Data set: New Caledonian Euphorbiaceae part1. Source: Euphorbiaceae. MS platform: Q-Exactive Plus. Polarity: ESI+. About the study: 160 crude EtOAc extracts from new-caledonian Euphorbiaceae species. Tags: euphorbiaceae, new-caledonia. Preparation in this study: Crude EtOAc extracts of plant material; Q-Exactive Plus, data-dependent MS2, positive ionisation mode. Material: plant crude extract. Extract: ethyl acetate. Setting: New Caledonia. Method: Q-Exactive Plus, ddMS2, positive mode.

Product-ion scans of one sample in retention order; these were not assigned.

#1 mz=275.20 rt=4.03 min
55.0549: 0.26; 67.0548: 0.21; 69.0704: 0.19; 79.0547: 0.20; 81.0703: 0.40; 91.0546: 0.45; 93.0703: 0.28; 95.0858: 0.27; 105.0701: 0.87; 107.0858: 0.23; 119.0856: 0.77; 121.1013: 0.16; 131.0855: 0.27; 133.1011: 1.00; 145.1010: 0.32; 147.1167: 0.70; 159.1169: 0.21; 275.2003: 0.69

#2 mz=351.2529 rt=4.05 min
67.0548: 0.38; 79.0547: 0.45; 81.0703: 0.59; 91.0546: 0.39; 93.0702: 0.78; 95.0859: 0.50; 105.0700: 0.58; 107.0857: 0.63; 119.0856: 0.80; 121.1012: 0.58; 133.1011: 0.85; 135.1167: 0.59; 145.1011: 0.36; 147.1166: 0.97; 149.1324: 0.41; 161.1323: 0.71; 175.1480: 0.35; 259.2055: 1.00

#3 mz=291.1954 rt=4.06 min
57.0342: 0.40; 67.0548: 0.28; 79.0547: 0.32; 81.0703: 0.52; 91.0546: 0.29; 93.0703: 0.39; 95.0858: 0.26; 105.0701: 0.31; 107.0858: 0.40; 109.0650: 0.50; 119.0856: 0.53; 131.0854: 0.38; 135.0804: 1.00; 145.1008: 0.46; 147.0802: 0.42; 161.0961: 0.26; 273.1843: 0.34; 291.1948: 0.28

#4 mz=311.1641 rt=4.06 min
69.0340: 0.18; 143.0856: 0.21; 145.1010: 0.19; 171.1166: 0.21; 195.1168: 0.28; 207.1165: 0.15; 209.0959: 0.22; 223.1113: 0.35; 235.1113: 0.30; 237.1633: 0.46; 247.1474: 0.14; 249.1273: 0.16; 250.1348: 0.49; 265.1582: 1.00; 266.1619: 0.15; 283.1685: 0.13; 293.1531: 0.27; 311.1637: 0.41

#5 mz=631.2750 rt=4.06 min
69.0341: 0.06; 105.0338: 0.20; 189.1265: 0.06; 195.1167: 0.22; 197.0963: 0.06; 209.0962: 0.06; 223.1112: 0.20; 235.1108: 0.09; 237.1634: 0.24; 247.1483: 0.15; 250.1341: 0.14; 265.1581: 1.00; 275.1436: 0.26; 278.1306: 0.06; 283.1693: 0.18; 293.1534: 0.53; 311.1640: 0.31; 312.1651: 0.06

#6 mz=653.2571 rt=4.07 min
203.0524: 0.08; 211.1093: 0.03; 265.1586: 0.04; 323.1613: 0.13; 333.1471: 0.04; 351.1565: 1.00; 352.1594: 0.14; 353.1729: 0.03; 369.1685: 0.06; 513.2100: 0.05; 531.2200: 0.70; 532.2240: 0.16

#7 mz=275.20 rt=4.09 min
55.0549: 0.23; 67.0547: 0.27; 69.0704: 0.29; 79.0546: 0.27; 81.0703: 0.47; 91.0546: 0.50; 93.0702: 0.39; 95.0859: 0.37; 105.0701: 0.85; 107.0858: 0.30; 117.0700: 0.22; 119.0857: 0.83; 131.0857: 0.37; 133.1012: 1.00; 145.1014: 0.36; 147.1167: 0.77; 159.1170: 0.29; 275.2001: 0.98

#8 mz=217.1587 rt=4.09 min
55.0549: 0.15; 67.0548: 0.25; 79.0547: 0.22; 81.0704: 0.21; 91.0546: 0.57; 93.0702: 0.26; 95.0859: 0.24; 105.0701: 0.55; 117.0700: 0.44; 119.0857: 0.52; 121.1011: 0.16; 129.0698: 0.26; 131.0854: 0.47; 133.1012: 0.25; 143.0854: 0.27; 157.1010: 0.22; 199.1479: 0.29; 217.1586: 1.00

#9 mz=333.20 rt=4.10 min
79.0545: 0.04; 80.0237: 0.10; 105.0700: 0.05; 109.0647: 0.04; 109.1016: 0.04; 119.0855: 0.04; 148.0852: 0.05; 161.0940: 0.04; 217.1203: 0.28; 257.1514: 0.05; 259.1664: 0.04; 261.1452: 0.04; 293.1310: 0.04; 301.1426: 0.04; 301.1770: 1.00; 302.1806: 0.13; 311.1452: 0.04; 333.2032: 0.23

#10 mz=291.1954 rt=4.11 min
55.0549: 0.42; 57.0341: 0.29; 67.0548: 0.43; 79.0547: 0.51; 81.0703: 0.60; 83.0860: 0.28; 91.0546: 0.37; 93.0702: 0.35; 97.1014: 0.48; 107.0857: 0.46; 117.0699: 0.31; 119.0856: 0.95; 125.0960: 0.34; 131.0855: 0.43; 135.0805: 0.34; 145.1010: 0.47; 147.0803: 1.00; 273.1844: 0.37

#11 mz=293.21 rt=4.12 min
55.0549: 0.51; 67.0548: 0.65; 69.0705: 0.41; 79.0547: 0.59; 81.0703: 1.00; 91.0546: 0.51; 93.0702: 0.55; 95.0858: 0.54; 97.1015: 0.44; 105.0701: 0.53; 107.0858: 0.64; 119.0857: 0.90; 120.0890: 0.41; 125.0960: 0.44; 145.1012: 0.43; 147.0803: 0.51; 148.0836: 0.49; 265.1582: 0.46

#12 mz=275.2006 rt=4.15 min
55.0549: 0.21; 67.0548: 0.22; 69.0704: 0.25; 79.0547: 0.21; 81.0703: 0.35; 91.0546: 0.52; 93.0702: 0.28; 95.0858: 0.28; 105.0701: 0.83; 107.0858: 0.28; 119.0856: 0.74; 131.0854: 0.24; 133.1011: 1.00; 145.1010: 0.26; 147.1166: 0.78; 159.1166: 0.25; 161.1323: 0.20; 275.2003: 0.93

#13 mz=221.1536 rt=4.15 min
69.0705: 0.12; 79.0547: 0.31; 81.0704: 0.40; 83.0860: 0.09; 91.0545: 0.13; 93.0702: 1.00; 95.0858: 0.19; 105.0701: 0.25; 107.0858: 0.83; 119.0856: 0.28; 121.1013: 0.14; 133.1009: 0.11; 161.0959: 0.10; 161.1323: 0.42; 179.1066: 0.14; 185.1322: 0.16; 203.1430: 0.13; 221.1530: 0.24

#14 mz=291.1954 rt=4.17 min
55.0549: 0.47; 67.0549: 0.53; 79.0547: 0.65; 81.0704: 0.88; 83.0860: 0.47; 93.0703: 0.65; 95.0858: 0.53; 105.0701: 0.55; 107.0858: 0.55; 117.0700: 0.47; 119.0856: 1.00; 131.0856: 0.60; 135.0805: 0.75; 145.1010: 0.61; 147.0803: 0.69; 149.0959: 0.47; 273.1844: 0.48; 291.1949: 0.68

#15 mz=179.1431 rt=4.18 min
55.0549: 0.23; 67.0548: 0.88; 79.0547: 0.65; 81.0703: 0.95; 83.0496: 0.39; 83.0860: 0.27; 91.0546: 0.46; 93.0702: 0.50; 95.0859: 0.91; 97.0651: 0.42; 105.0701: 0.29; 109.1013: 0.22; 119.0856: 0.45; 133.1012: 0.42; 155.9744: 0.27; 161.1323: 0.34; 174.9851: 0.23; 179.1429: 1.00

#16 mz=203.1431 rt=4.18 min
81.0703: 0.09; 84.9601: 0.07; 93.0704: 0.10; 95.0859: 0.20; 105.0701: 0.21; 117.0700: 0.09; 119.0857: 0.16; 121.0648: 0.12; 129.0699: 0.11; 133.0648: 1.00; 133.1010: 0.07; 143.0854: 0.18; 145.1010: 0.10; 147.0805: 0.09; 157.1010: 0.07; 159.1169: 0.10; 185.1323: 0.21; 203.1430: 0.56

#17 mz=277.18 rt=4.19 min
67.0548: 0.10; 69.0704: 0.07; 79.0547: 0.09; 81.0704: 0.21; 93.0703: 0.17; 95.0859: 0.11; 105.0702: 0.06; 107.0858: 0.13; 109.0650: 0.07; 109.1014: 0.07; 111.0443: 0.10; 119.0856: 0.07; 121.1013: 0.12; 133.1013: 0.09; 135.1167: 0.12; 137.0596: 1.00; 138.0632: 0.06; 147.1167: 0.09

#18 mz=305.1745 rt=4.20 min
57.0342: 1.00; 67.0548: 0.24; 81.0703: 0.37; 93.0701: 0.31; 95.0494: 0.32; 105.0701: 0.23; 107.0857: 0.31; 109.0649: 0.77; 119.0855: 0.21; 135.0801: 0.39; 137.0597: 0.29; 149.0958: 0.24; 151.0752: 0.33; 161.0597: 0.28; 175.0756: 0.46; 231.1382: 0.22; 287.1630: 0.31; 305.1783: 0.42

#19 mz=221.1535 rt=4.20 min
67.0548: 0.20; 79.0547: 0.40; 81.0703: 0.52; 91.0546: 0.27; 93.0702: 0.94; 95.0494: 0.72; 95.0858: 0.39; 97.0650: 0.17; 105.0702: 0.32; 107.0857: 0.82; 119.0856: 0.33; 143.0855: 0.18; 161.1324: 0.45; 163.1115: 0.20; 179.1431: 0.18; 185.1320: 0.20; 203.1426: 0.17; 221.1534: 1.00

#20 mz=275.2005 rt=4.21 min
55.0548: 0.21; 67.0548: 0.27; 69.0704: 0.24; 79.0547: 0.21; 81.0703: 0.42; 91.0546: 0.45; 93.0702: 0.32; 95.0859: 0.35; 105.0701: 0.86; 107.0857: 0.32; 119.0856: 0.82; 121.1012: 0.20; 131.0854: 0.29; 133.1011: 0.99; 145.1011: 0.34; 147.1167: 0.86; 159.1165: 0.29; 275.2003: 1.00

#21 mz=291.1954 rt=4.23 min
55.0549: 0.23; 57.0342: 0.31; 67.0548: 0.25; 79.0547: 0.28; 81.0703: 0.32; 91.0546: 0.27; 93.0702: 0.30; 105.0700: 0.26; 107.0857: 0.29; 109.0650: 0.43; 117.0700: 0.23; 119.0857: 0.31; 131.0855: 0.32; 135.0803: 1.00; 145.1010: 0.27; 147.0802: 0.22; 149.0959: 0.24; 291.1942: 0.26

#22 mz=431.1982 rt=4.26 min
195.0915: 0.09; 220.0867: 1.00; 221.0901: 0.09; 237.1133: 0.23; 313.1445: 0.54; 314.1475: 0.09; 431.1974: 0.89

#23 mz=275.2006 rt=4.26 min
67.0548: 0.27; 69.0704: 0.27; 79.0547: 0.25; 81.0703: 0.46; 91.0546: 0.51; 93.0702: 0.37; 95.0858: 0.32; 105.0701: 0.90; 107.0857: 0.29; 119.0856: 0.83; 121.1012: 0.24; 131.0856: 0.28; 133.1011: 1.00; 145.1010: 0.38; 147.1167: 0.84; 159.1167: 0.28; 161.1322: 0.23; 275.2003: 0.98

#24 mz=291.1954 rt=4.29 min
55.0549: 0.26; 57.0342: 0.30; 67.0548: 0.27; 79.0547: 0.46; 81.0703: 0.62; 93.0702: 0.40; 95.0858: 0.29; 105.0701: 0.30; 107.0857: 0.39; 109.0649: 0.57; 117.0700: 0.30; 119.0857: 0.56; 131.0856: 0.37; 135.0804: 1.00; 145.1010: 0.38; 147.0803: 0.43; 161.0959: 0.26; 291.1944: 0.29

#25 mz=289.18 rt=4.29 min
55.0549: 0.06; 57.0341: 0.22; 67.0548: 0.07; 79.0547: 0.07; 81.0703: 0.06; 97.1015: 0.06; 107.0494: 0.06; 107.0857: 0.06; 109.1015: 0.05; 119.0856: 0.12; 121.0649: 0.05; 135.0804: 0.11; 147.0803: 0.08; 159.0803: 0.26; 161.0960: 0.05; 233.1531: 0.09; 271.1688: 0.16; 289.1794: 1.00

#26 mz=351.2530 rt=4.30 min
67.0548: 0.36; 79.0547: 0.41; 81.0704: 0.52; 91.0546: 0.29; 93.0702: 0.75; 95.0859: 0.51; 105.0701: 0.50; 107.0858: 0.58; 119.0857: 0.70; 121.1012: 0.59; 133.1012: 0.71; 135.1168: 0.58; 145.1012: 0.34; 147.1167: 0.82; 149.1325: 0.39; 159.1167: 0.35; 161.1323: 0.59; 259.2054: 1.00

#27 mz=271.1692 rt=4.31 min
55.0549: 0.04; 57.0342: 0.05; 67.0548: 0.05; 79.0547: 0.04; 81.0703: 0.04; 117.0700: 0.05; 119.0856: 0.05; 135.0803: 0.07; 145.1010: 0.04; 159.0804: 1.00; 160.0837: 0.08; 173.0961: 0.07; 185.0960: 0.11; 197.0964: 0.04; 211.1119: 0.06; 215.1429: 0.05; 253.1581: 0.04; 271.1691: 0.63

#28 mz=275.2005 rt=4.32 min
55.0549: 0.22; 67.0548: 0.27; 79.0547: 0.26; 81.0704: 0.40; 88.0761: 0.22; 91.0546: 0.49; 93.0702: 0.39; 95.0859: 0.28; 105.0701: 0.89; 107.0856: 0.29; 119.0857: 0.75; 121.1013: 0.23; 131.0856: 0.30; 133.1011: 1.00; 145.1012: 0.32; 147.1167: 0.74; 159.1170: 0.27; 275.2004: 1.00

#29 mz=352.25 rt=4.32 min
67.0549: 0.53; 79.0549: 0.50; 81.0704: 0.71; 91.0545: 0.38; 93.0702: 0.90; 95.0858: 0.56; 105.0702: 0.58; 107.0857: 0.76; 119.0856: 0.76; 121.1012: 0.65; 133.1012: 0.89; 135.1168: 0.80; 147.1167: 1.00; 149.1327: 0.42; 159.1166: 0.43; 161.1324: 0.67; 259.2054: 0.82; 260.2099: 0.39

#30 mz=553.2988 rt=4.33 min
185.0421: 0.06; 201.0369: 0.04; 259.0789: 0.04; 275.0737: 0.02; 331.0997: 0.16; 345.1156: 0.04; 359.1309: 0.02; 373.1481: 0.01; 387.1632: 0.04; 391.2444: 0.08; 413.8920: 0.01; 415.1945: 0.01; 442.2122: 0.01; 443.2291: 0.08; 455.2253: 0.01; 483.2215: 0.02; 535.2925: 0.01; 553.2977: 1.00

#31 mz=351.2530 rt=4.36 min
67.0548: 0.37; 79.0547: 0.39; 81.0703: 0.53; 91.0545: 0.35; 93.0702: 0.77; 95.0858: 0.47; 105.0701: 0.54; 107.0857: 0.58; 119.0856: 0.67; 121.1012: 0.55; 133.1011: 0.78; 135.1167: 0.61; 145.1010: 0.35; 147.1166: 0.89; 149.1323: 0.39; 159.1166: 0.35; 161.1323: 0.66; 259.2053: 1.00

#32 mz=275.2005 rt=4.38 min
67.0548: 0.28; 79.0547: 0.23; 81.0703: 0.42; 91.0546: 0.51; 93.0702: 0.40; 95.0858: 0.35; 105.0701: 0.86; 107.0856: 0.34; 119.0856: 0.82; 121.1013: 0.25; 131.0854: 0.31; 133.1011: 1.00; 145.1011: 0.37; 147.1167: 0.79; 159.1166: 0.33; 161.1321: 0.23; 173.1322: 0.24; 275.2002: 1.00

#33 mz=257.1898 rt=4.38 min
93.0702: 0.13; 107.0858: 0.15; 119.0857: 0.18; 121.1013: 1.00; 131.0855: 0.13; 135.0804: 0.21; 143.0855: 0.14; 145.1011: 0.27; 157.1012: 0.23; 159.1167: 0.22; 171.1167: 0.17; 173.1324: 0.30; 183.1169: 0.13; 197.1324: 0.13; 199.1481: 0.45; 213.1637: 0.15; 239.1792: 0.16; 257.1896: 0.64

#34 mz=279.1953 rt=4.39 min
67.0548: 0.25; 69.0704: 0.11; 79.0549: 0.09; 81.0703: 0.35; 93.0702: 0.19; 95.0858: 0.39; 107.0857: 0.16; 109.0651: 0.10; 109.1013: 0.33; 119.0855: 0.12; 121.1011: 0.13; 123.0805: 1.00; 133.1010: 0.17; 135.1169: 0.10; 137.0959: 0.21; 149.0232: 0.27; 261.1842: 0.09; 279.1954: 0.11

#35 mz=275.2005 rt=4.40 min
67.0548: 0.42; 79.0547: 0.50; 81.0703: 0.66; 91.0545: 0.42; 93.0702: 1.00; 95.0858: 0.79; 105.0701: 0.65; 107.0857: 0.91; 119.0856: 0.72; 121.1012: 0.94; 133.1011: 0.88; 135.1167: 0.59; 145.1010: 0.40; 147.1166: 0.69; 159.1166: 0.45; 173.1323: 0.64; 235.1689: 0.48; 275.2000: 0.54

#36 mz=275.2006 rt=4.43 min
55.0549: 0.24; 67.0548: 0.25; 69.0705: 0.26; 81.0703: 0.42; 91.0545: 0.45; 93.0702: 0.36; 95.0858: 0.33; 105.0701: 0.80; 107.0856: 0.33; 119.0856: 0.72; 121.1012: 0.24; 131.0853: 0.30; 133.1011: 1.00; 145.1010: 0.37; 147.1167: 0.87; 159.1164: 0.30; 173.1323: 0.28; 275.2001: 0.97

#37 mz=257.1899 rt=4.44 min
81.0704: 0.21; 95.0859: 0.22; 107.0854: 0.17; 119.0858: 0.22; 121.1012: 1.00; 131.0854: 0.27; 135.0803: 0.25; 143.0855: 0.22; 145.1011: 0.50; 157.1010: 0.39; 159.1166: 0.40; 171.1167: 0.22; 173.1324: 0.41; 183.1165: 0.21; 197.1325: 0.20; 199.1479: 0.48; 239.1795: 0.27; 257.1895: 0.77

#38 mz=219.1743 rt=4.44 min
79.0547: 0.02; 81.0703: 0.03; 91.0544: 0.02; 93.0701: 0.04; 95.0861: 0.03; 107.0857: 0.04; 119.0855: 0.02; 121.1013: 0.04; 133.1011: 0.02; 134.9561: 0.02; 135.1166: 0.02; 145.1013: 0.03; 150.9511: 0.02; 159.1170: 0.03; 201.1640: 0.03; 203.1428: 0.25; 204.1460: 0.03; 219.1741: 1.00

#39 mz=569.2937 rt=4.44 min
185.0416: 0.11; 201.0370: 0.06; 259.0790: 0.04; 275.0730: 0.03; 331.0996: 0.32; 345.1145: 0.12; 387.1620: 0.12; 523.2508: 1.00; 524.2540: 0.21; 569.2939: 0.20

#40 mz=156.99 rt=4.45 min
72.9376: 0.03; 74.9380: 0.29; 78.9974: 0.07; 92.9483: 0.10; 97.0078: 0.21; 106.9921: 0.46; 110.0715: 0.03; 113.9637: 0.03; 114.9651: 0.03; 115.9641: 1.00; 125.0025: 0.69; 126.9552: 0.04; 133.9745: 0.21

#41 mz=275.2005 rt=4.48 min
55.0549: 0.30; 67.0548: 0.46; 69.0704: 0.36; 79.0547: 0.40; 81.0703: 0.54; 91.0546: 0.49; 93.0702: 0.62; 95.0859: 0.48; 105.0701: 0.80; 107.0857: 0.52; 119.0856: 0.81; 121.1012: 0.44; 133.1011: 1.00; 135.1167: 0.36; 145.1011: 0.33; 147.1166: 0.77; 161.1321: 0.32; 275.2002: 0.74

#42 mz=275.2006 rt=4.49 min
55.0549: 0.20; 67.0548: 0.23; 69.0704: 0.22; 79.0547: 0.20; 81.0703: 0.33; 91.0545: 0.42; 93.0701: 0.28; 95.0858: 0.31; 105.0701: 0.78; 107.0858: 0.31; 119.0856: 0.75; 131.0855: 0.26; 133.1010: 0.88; 145.1010: 0.34; 147.1166: 0.80; 159.1166: 0.30; 161.1323: 0.22; 275.2002: 1.00

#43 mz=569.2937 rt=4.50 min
184.0345: 0.03; 185.0420: 0.17; 201.0373: 0.08; 259.0801: 0.07; 331.0998: 0.21; 345.1154: 0.06; 431.1915: 0.04; 443.1884: 1.00; 444.1920: 0.17; 483.2200: 0.61; 484.2206: 0.12; 523.2529: 0.06; 569.2953: 0.09

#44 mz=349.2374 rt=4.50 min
67.0549: 0.47; 69.0704: 0.29; 79.0548: 0.39; 81.0704: 0.62; 91.0545: 0.40; 93.0701: 0.48; 95.0860: 0.48; 105.0701: 0.55; 107.0855: 0.50; 117.0701: 0.28; 119.0854: 0.50; 131.0856: 0.54; 133.1012: 0.74; 145.1010: 1.00; 147.1169: 0.52; 159.1168: 0.78; 173.1325: 0.31; 257.1902: 0.42

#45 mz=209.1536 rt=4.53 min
69.0704: 0.17; 81.0703: 0.25; 85.0652: 0.42; 93.0701: 0.36; 95.0859: 0.30; 107.0857: 0.48; 109.0649: 0.38; 109.1013: 0.44; 117.9595: 0.39; 121.1013: 0.19; 131.0854: 0.18; 133.1011: 1.00; 149.1324: 0.30; 151.1115: 0.86; 173.1324: 0.41; 191.1427: 0.24; 203.9381: 0.26; 209.1534: 0.33

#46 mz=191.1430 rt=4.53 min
63.9384: 0.10; 69.0704: 0.08; 93.0702: 0.10; 95.0858: 0.11; 105.0701: 0.19; 107.0857: 0.21; 109.1015: 0.10; 121.1012: 0.18; 131.0855: 0.27; 133.1011: 1.00; 135.0803: 0.17; 135.1169: 0.09; 145.1011: 0.11; 147.1167: 0.12; 149.0959: 0.07; 149.1323: 0.32; 173.1323: 0.32; 191.1427: 0.33

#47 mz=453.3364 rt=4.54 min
93.0702: 0.33; 95.0858: 0.62; 105.0701: 0.36; 107.0856: 0.72; 109.1014: 0.49; 119.0855: 0.65; 121.1011: 0.51; 133.1010: 0.59; 145.1010: 0.42; 147.1168: 0.31; 159.1165: 0.58; 161.1321: 0.34; 173.1322: 0.34; 175.1481: 0.39; 187.1478: 0.60; 189.1634: 0.89; 201.1633: 1.00; 215.1791: 0.39

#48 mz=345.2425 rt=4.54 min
81.0703: 0.55; 93.0702: 0.56; 95.0857: 0.60; 105.0702: 0.49; 107.0858: 1.00; 109.1012: 0.80; 119.0853: 0.63; 121.1012: 0.67; 131.0855: 0.36; 133.1013: 0.64; 145.1012: 0.54; 147.1166: 0.85; 159.1167: 0.56; 161.1322: 0.62; 173.1321: 0.64; 199.1479: 0.60; 267.2104: 0.81; 285.2216: 0.96

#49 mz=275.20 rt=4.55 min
55.0549: 0.21; 67.0548: 0.24; 69.0704: 0.22; 79.0547: 0.20; 81.0703: 0.40; 91.0546: 0.38; 93.0703: 0.31; 95.0858: 0.26; 105.0701: 0.78; 107.0858: 0.31; 119.0856: 0.77; 131.0855: 0.24; 133.1012: 1.00; 145.1011: 0.30; 147.1167: 0.70; 159.1165: 0.25; 161.1323: 0.21; 275.2003: 0.86

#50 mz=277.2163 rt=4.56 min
55.0549: 0.23; 67.0548: 0.40; 69.0704: 0.30; 79.0547: 0.49; 81.0703: 0.58; 83.0859: 0.23; 93.0702: 1.00; 95.0859: 0.50; 105.0701: 0.23; 107.0857: 0.68; 109.1014: 0.26; 119.0856: 0.25; 121.1013: 0.81; 133.1012: 0.28; 135.1168: 0.83; 147.1167: 0.23; 149.1324: 0.34; 277.2159: 0.32

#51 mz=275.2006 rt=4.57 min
67.0548: 0.44; 69.0704: 0.34; 79.0547: 0.47; 81.0703: 0.63; 83.0859: 0.31; 91.0546: 0.49; 93.0702: 0.89; 95.0859: 0.60; 105.0701: 0.83; 107.0857: 0.71; 109.1013: 0.33; 119.0856: 0.75; 121.1012: 0.66; 133.1012: 1.00; 135.1168: 0.59; 145.1011: 0.31; 147.1167: 0.69; 275.2003: 0.52

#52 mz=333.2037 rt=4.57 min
81.0702: 0.05; 93.0702: 0.05; 105.0703: 0.06; 107.0852: 0.04; 147.1167: 0.03; 175.1097: 0.05; 195.1013: 0.03; 286.8578: 0.03; 333.2031: 1.00

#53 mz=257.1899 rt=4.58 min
67.0548: 0.21; 95.0859: 0.17; 119.0857: 0.18; 121.1012: 1.00; 131.0855: 0.49; 135.0804: 0.18; 143.0856: 0.28; 145.1010: 0.86; 157.1008: 0.39; 159.1166: 0.48; 169.1009: 0.20; 171.1167: 0.33; 173.1324: 0.31; 183.1164: 0.34; 197.1324: 0.23; 199.1479: 0.36; 239.1792: 0.30; 257.1896: 0.76

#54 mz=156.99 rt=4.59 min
74.9380: 0.30; 78.9974: 0.07; 92.9484: 0.12; 97.0079: 0.22; 106.9921: 0.46; 110.0715: 0.03; 113.9635: 0.03; 115.9641: 1.00; 125.0025: 0.72; 126.9555: 0.03; 133.9745: 0.23

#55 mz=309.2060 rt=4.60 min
57.0342: 0.18; 67.0548: 0.14; 69.0704: 0.06; 81.0702: 0.20; 85.0652: 0.21; 93.0704: 0.12; 95.0495: 0.23; 95.0861: 0.14; 105.0701: 0.10; 107.0856: 0.12; 109.0649: 0.29; 109.1017: 0.10; 113.0598: 1.00; 119.0856: 0.13; 121.1012: 0.09; 131.0854: 0.14; 135.0804: 0.28; 145.1006: 0.09

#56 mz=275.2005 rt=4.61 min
67.0548: 0.25; 69.0705: 0.23; 79.0547: 0.20; 81.0703: 0.36; 91.0546: 0.51; 93.0702: 0.31; 95.0858: 0.31; 105.0701: 0.83; 107.0857: 0.28; 119.0856: 0.78; 121.1012: 0.21; 131.0855: 0.28; 133.1011: 1.00; 145.1010: 0.32; 147.1167: 0.75; 159.1167: 0.26; 161.1323: 0.22; 275.2002: 0.94

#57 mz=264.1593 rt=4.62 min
57.0705: 0.17; 63.9300: 0.08; 81.0703: 0.03; 93.0337: 0.04; 95.0494: 0.22; 95.0858: 0.03; 111.0443: 0.11; 123.0441: 0.99; 124.0475: 0.06; 149.0231: 0.24; 166.0497: 1.00; 167.0533: 0.07; 264.1590: 0.17

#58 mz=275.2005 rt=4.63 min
55.0549: 0.27; 67.0548: 0.39; 69.0704: 0.28; 79.0547: 0.34; 81.0703: 0.51; 91.0546: 0.58; 93.0702: 0.58; 95.0858: 0.41; 105.0701: 0.90; 107.0857: 0.44; 119.0856: 0.87; 121.1012: 0.32; 131.0854: 0.25; 133.1011: 1.00; 145.1010: 0.29; 147.1167: 0.83; 159.1166: 0.29; 275.2001: 0.70

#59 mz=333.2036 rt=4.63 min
118.0331: 0.03; 133.1009: 0.03; 166.1708: 0.03; 190.1275: 0.02; 320.6544: 0.03; 333.2032: 1.00

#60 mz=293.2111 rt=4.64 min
55.0549: 0.23; 67.0548: 0.43; 69.0705: 0.33; 79.0547: 0.31; 81.0704: 1.00; 83.0860: 0.22; 91.0546: 0.26; 93.0703: 0.46; 95.0495: 0.22; 95.0859: 0.46; 105.0702: 0.36; 107.0858: 0.36; 109.0650: 0.44; 109.1014: 0.30; 119.0857: 0.39; 121.1013: 0.32; 133.1012: 0.35; 147.1167: 0.29
